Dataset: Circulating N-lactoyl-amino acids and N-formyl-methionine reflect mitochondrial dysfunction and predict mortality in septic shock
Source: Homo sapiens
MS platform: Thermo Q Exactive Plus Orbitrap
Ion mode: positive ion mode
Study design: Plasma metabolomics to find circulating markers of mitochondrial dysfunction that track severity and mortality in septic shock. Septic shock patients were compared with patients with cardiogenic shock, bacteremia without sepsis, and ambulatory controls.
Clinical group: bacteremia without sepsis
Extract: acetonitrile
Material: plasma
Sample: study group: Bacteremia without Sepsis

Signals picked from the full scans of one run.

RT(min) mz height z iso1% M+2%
5.46 624.749 2.5e5 - - -
5.46 826.777 2.2e5 - - -
5.46 904.645 2.2e5 - - -
5.46 534.805 2.1e5 - - -
5.46 526.772 2.1e5 - - -
5.46 222.900 1.9e5 - - -
5.46 124.923 1.8e5 - - -
5.46 114.893 1.8e5 - - -
5.46 315.879 1.8e5 - - -
5.46 808.649 1.7e5 - - -
5.46 454.832 1.7e5 - - -
5.46 658.703 1.7e5 - - -
5.46 434.849 1.6e5 - - -
5.46 276.868 1.5e5 - - -
5.46 123.920 1.4e5 - - -
5.46 632.802 1.4e5 - - -
5.46 516.831 1.1e5 - - -
5.46 672.738 1.0e5 - - -
5.46 278.848 9.9e4 - - -
5.46 728.758 9.5e4 - - -
5.46 512.739 8.1e4 - - -
5.46 338.850 7.5e4 - - -
5.48 388.861 7.0e5 - - -
5.48 513.054 7.0e5 - - -
5.48 112.896 6.4e5 - - -
5.48 716.747 5.7e5 1 64 -
5.48 922.755 5.1e5 - - -
5.48 586.812 4.9e5 - - -
5.48 728.801 4.9e5 - - -
5.48 618.771 4.8e5 1 52 -
5.48 376.825 4.3e5 - - -
5.48 687.727 4.2e5 - - -
5.48 668.736 4.0e5 - - -
5.48 766.713 4.0e5 - - -
5.48 670.736 4.0e5 - - -
5.48 474.784 3.9e5 - - -
5.48 637.739 3.8e5 - - -
5.48 320.877 3.6e5 - - -
5.48 883.679 3.5e5 1 80 -
5.48 138.933 3.3e5 - - -
5.48 902.648 3.3e5 - - -
5.48 474.803 2.9e5 - - -
5.48 356.855 2.9e5 - - -
5.48 572.761 2.9e5 - - -
5.48 588.751 2.8e5 - - -
5.48 514.833 2.7e5 - - -
5.48 611.031 2.5e5 - - -
5.48 416.855 2.5e5 - - -
5.48 686.727 2.4e5 - - -
5.48 913.701 2.4e5 - - -
5.48 695.782 2.4e5 - - -
5.48 236.903 2.4e5 - - -
5.48 390.858 2.4e5 - - -
5.48 610.717 2.3e5 - - -
5.48 589.749 2.2e5 - - -
5.48 612.809 2.2e5 - - -
5.48 717.248 2.1e5 - - -
5.48 572.780 2.1e5 - - -
5.48 646.792 2.0e5 - - -
5.48 83.222 2.0e5 - - -
5.48 612.850 1.8e5 - - -
5.48 708.828 1.7e5 - - -
5.48 534.786 1.6e5 - - -
5.48 722.726 1.6e5 - - -
5.48 614.808 1.6e5 - - -
5.48 332.690 1.4e5 - - -
5.48 121.916 1.3e5 - - -
5.48 534.824 1.2e5 - - -
5.48 256.300 1.1e5 - - -
5.48 96.934 7.9e4 - - -
5.50 77.927 5.8e5 - - -
5.50 469.027 5.3e5 - - -
5.50 632.782 3.7e5 1 29 40
5.50 138.934 3.1e5 - - -
5.50 768.714 2.8e5 - - -
5.50 308.850 1.7e5 - - -
5.50 265.035 1.6e5 - - -
5.50 178.865 1.3e5 - - -
5.52 207.978 9.5e5 - - -
5.52 756.839 5.8e5 - - -
5.52 655.852 4.5e5 - - -
5.52 567.005 3.2e5 - - -
5.52 136.921 2.0e5 - - -
5.52 133.069 1.4e5 - - -
5.52 616.850 1.2e5 - - -
5.52 79.925 8.8e4 - - -
5.54 692.898 7.7e5 - - -
5.54 398.965 7.2e5 - - -
5.54 459.898 6.2e5 - - -
5.54 502.843 6.1e5 - - -
5.54 324.918 6.0e5 - - -
5.54 300.988 5.6e5 - - -
5.54 366.911 5.4e5 - - -
5.54 557.875 5.0e5 - - -
5.54 594.920 4.9e5 - - -
5.54 306.889 4.9e5 - - -
5.54 265.942 4.5e5 - - -
5.54 172.973 4.0e5 - - -
5.54 562.863 3.9e5 - - -
5.54 368.926 3.9e5 - - -
